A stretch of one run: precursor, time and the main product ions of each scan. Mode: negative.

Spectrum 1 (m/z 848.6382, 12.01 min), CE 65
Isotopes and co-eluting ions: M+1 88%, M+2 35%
(168.039, 100),(169.042, 8),(283.260, 3),(307.257, 2)

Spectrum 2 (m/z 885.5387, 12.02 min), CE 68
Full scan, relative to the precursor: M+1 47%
(134.986, 4),(152.992, 32),(222.997, 13),(241.007, 52),(259.018, 7),(279.228, 8),(281.243, 5),(283.259, 100),(284.262, 24),(303.227, 22),(304.230, 6),(305.243, 27),(307.257, 6),(315.038, 4)

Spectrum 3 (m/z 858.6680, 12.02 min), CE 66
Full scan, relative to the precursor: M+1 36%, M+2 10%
(168.039, 100),(169.041, 12),(170.043, 4),(279.199, 3),(279.228, 9),(281.242, 5),(283.259, 10),(307.257, 3),(798.643, 3)

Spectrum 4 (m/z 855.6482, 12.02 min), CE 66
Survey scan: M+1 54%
(168.039, 100),(169.042, 4)

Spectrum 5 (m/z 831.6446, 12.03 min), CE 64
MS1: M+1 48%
(168.039, 100),(169.041, 5),(224.064, 2),(255.227, 4),(279.227, 10),(280.233, 3),(281.243, 11),(283.255, 8),(331.839, 3),(771.631, 3)

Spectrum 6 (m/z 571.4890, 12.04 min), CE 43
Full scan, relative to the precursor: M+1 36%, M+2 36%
(111.026, 59),(126.998, 68),(141.012, 55),(217.965, 58),(232.975, 59),(245.041, 55),(259.009, 75),(277.204, 51),(280.236, 57),(295.220, 100),(300.981, 56),(348.003, 67),(403.312, 52),(426.977, 55)

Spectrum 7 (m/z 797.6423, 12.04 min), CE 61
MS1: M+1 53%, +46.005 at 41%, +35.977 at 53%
(168.039, 100),(169.043, 5),(255.227, 6),(256.232, 2),(283.257, 4)

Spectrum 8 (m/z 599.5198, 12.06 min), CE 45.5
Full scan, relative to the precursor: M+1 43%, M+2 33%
(118.988, 65),(198.977, 87),(216.981, 71),(282.995, 65),(290.978, 68),(327.222, 74),(327.981, 73),(330.990, 100),(340.984, 70),(346.983, 71),(358.987, 66),(374.982, 86),(378.985, 76),(412.980, 67)

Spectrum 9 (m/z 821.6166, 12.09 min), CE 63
(168.039, 100),(169.043, 7),(224.065, 2),(279.228, 8),(280.235, 3),(281.242, 11),(283.258, 10),(771.632, 3)

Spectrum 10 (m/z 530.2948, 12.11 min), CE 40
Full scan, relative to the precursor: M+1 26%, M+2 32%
(152.991, 3),(168.039, 5),(170.986, 3),(224.065, 11),(255.227, 100),(256.230, 19),(305.239, 2)

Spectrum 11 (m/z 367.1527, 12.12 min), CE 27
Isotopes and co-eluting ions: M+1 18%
(118.986, 12),(132.977, 14),(149.077, 13),(160.105, 12),(165.087, 19),(179.974, 13),(183.005, 13),(194.980, 14),(202.985, 21),(205.155, 31),(214.989, 14),(310.986, 15),(328.976, 20),(367.151, 100)

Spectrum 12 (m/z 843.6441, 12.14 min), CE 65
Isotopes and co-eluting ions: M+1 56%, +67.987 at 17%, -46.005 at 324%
(168.039, 100),(797.640, 2)

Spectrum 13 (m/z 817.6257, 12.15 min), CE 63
(168.039, 100),(169.045, 2),(255.228, 6),(256.231, 2),(279.227, 24),(280.231, 3),(281.241, 5),(283.258, 8),(305.241, 5)

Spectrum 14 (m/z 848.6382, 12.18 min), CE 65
(168.039, 100),(169.043, 6)

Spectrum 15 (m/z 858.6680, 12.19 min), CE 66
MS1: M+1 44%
(122.983, 2),(168.039, 100),(169.041, 13),(170.043, 3),(279.228, 4),(281.241, 3),(283.258, 6),(798.636, 2)

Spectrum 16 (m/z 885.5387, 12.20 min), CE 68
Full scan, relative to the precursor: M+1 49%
(152.991, 51),(168.040, 7),(222.995, 11),(241.007, 61),(242.009, 7),(279.226, 14),(281.240, 7),(283.259, 100),(284.261, 13),(303.227, 34),(304.228, 9),(305.244, 21),(306.249, 8),(451.972, 6)

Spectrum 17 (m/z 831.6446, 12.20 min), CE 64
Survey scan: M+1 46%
(122.982, 3),(168.039, 100),(169.043, 2),(255.225, 2),(279.229, 4),(280.231, 3),(281.242, 6),(283.261, 3)

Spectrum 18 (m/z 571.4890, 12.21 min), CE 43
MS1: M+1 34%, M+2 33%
(125.035, 65),(140.975, 73),(163.023, 71),(171.086, 85),(204.143, 73),(209.149, 63),(230.986, 67),(288.982, 66),(301.046, 63),(316.995, 69),(336.966, 66),(344.963, 100),(412.968, 90),(512.230, 67)

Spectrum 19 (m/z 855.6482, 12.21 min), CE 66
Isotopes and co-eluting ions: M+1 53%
(168.039, 100),(169.042, 3),(797.642, 2)

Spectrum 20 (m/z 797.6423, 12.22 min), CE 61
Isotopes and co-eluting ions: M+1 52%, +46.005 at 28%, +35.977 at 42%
(168.039, 100),(169.043, 5),(281.237, 3)

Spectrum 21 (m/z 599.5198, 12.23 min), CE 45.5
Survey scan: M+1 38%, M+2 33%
(130.992, 100),(171.003, 38),(190.990, 55),(238.992, 41),(243.976, 54),(255.232, 44),(282.976, 46),(291.141, 41),(304.948, 44),(331.988, 40),(390.968, 51),(395.012, 60),(444.961, 55),(460.970, 68)

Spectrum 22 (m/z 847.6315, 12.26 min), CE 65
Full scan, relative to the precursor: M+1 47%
(168.040, 100),(169.043, 4)

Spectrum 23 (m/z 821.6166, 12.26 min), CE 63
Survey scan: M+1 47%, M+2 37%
(168.039, 100),(169.042, 6),(279.228, 6),(280.228, 3),(281.242, 5),(283.259, 5)

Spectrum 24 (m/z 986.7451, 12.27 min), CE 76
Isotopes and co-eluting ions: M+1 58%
(116.982, 8),(152.991, 52),(239.231, 29),(259.240, 23),(265.251, 9),(267.254, 9),(279.227, 41),(280.232, 16),(281.241, 11),(303.228, 100),(304.230, 17),(305.240, 15),(329.244, 14),(331.258, 16)

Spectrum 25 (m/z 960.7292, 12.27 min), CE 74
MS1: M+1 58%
(109.054, 7),(146.864, 8),(152.993, 24),(168.039, 13),(177.089, 7),(239.233, 30),(255.228, 16),(279.226, 100),(280.232, 20),(281.243, 17),(303.227, 74),(304.234, 21),(305.239, 8),(375.226, 14)

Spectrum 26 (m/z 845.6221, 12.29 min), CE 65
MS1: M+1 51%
(168.039, 100),(169.043, 4),(797.644, 2)

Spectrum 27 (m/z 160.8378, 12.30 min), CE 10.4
(113.016, 7),(116.925, 22),(118.024, 39),(118.923, 12),(118.990, 25),(120.931, 14),(121.005, 35),(125.928, 9),(142.979, 13),(160.838, 100)

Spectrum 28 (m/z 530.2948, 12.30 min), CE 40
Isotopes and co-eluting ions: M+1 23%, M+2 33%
(152.990, 4),(168.040, 6),(215.982, 2),(224.065, 14),(242.075, 2),(255.228, 100),(256.232, 22),(302.976, 3),(303.982, 2),(326.011, 3),(327.004, 3)

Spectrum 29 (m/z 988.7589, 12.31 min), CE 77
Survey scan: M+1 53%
(152.991, 30),(153.996, 7),(163.009, 8),(176.890, 8),(239.234, 15),(259.240, 10),(267.266, 13),(279.228, 100),(280.229, 23),(281.243, 25),(303.228, 37),(304.231, 13),(305.241, 16),(331.255, 12)

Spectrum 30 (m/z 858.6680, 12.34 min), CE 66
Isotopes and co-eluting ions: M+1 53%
(122.981, 4),(152.989, 2),(168.039, 100),(169.042, 16),(170.040, 2),(271.079, 2),(279.228, 6),(281.240, 3),(283.258, 7)

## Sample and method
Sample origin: Homo sapiens
MS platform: Agilent 6550 QTOF
Method: RPLC negative mode
Material: follicular fluid
Clinical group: unexplained infertility
Sample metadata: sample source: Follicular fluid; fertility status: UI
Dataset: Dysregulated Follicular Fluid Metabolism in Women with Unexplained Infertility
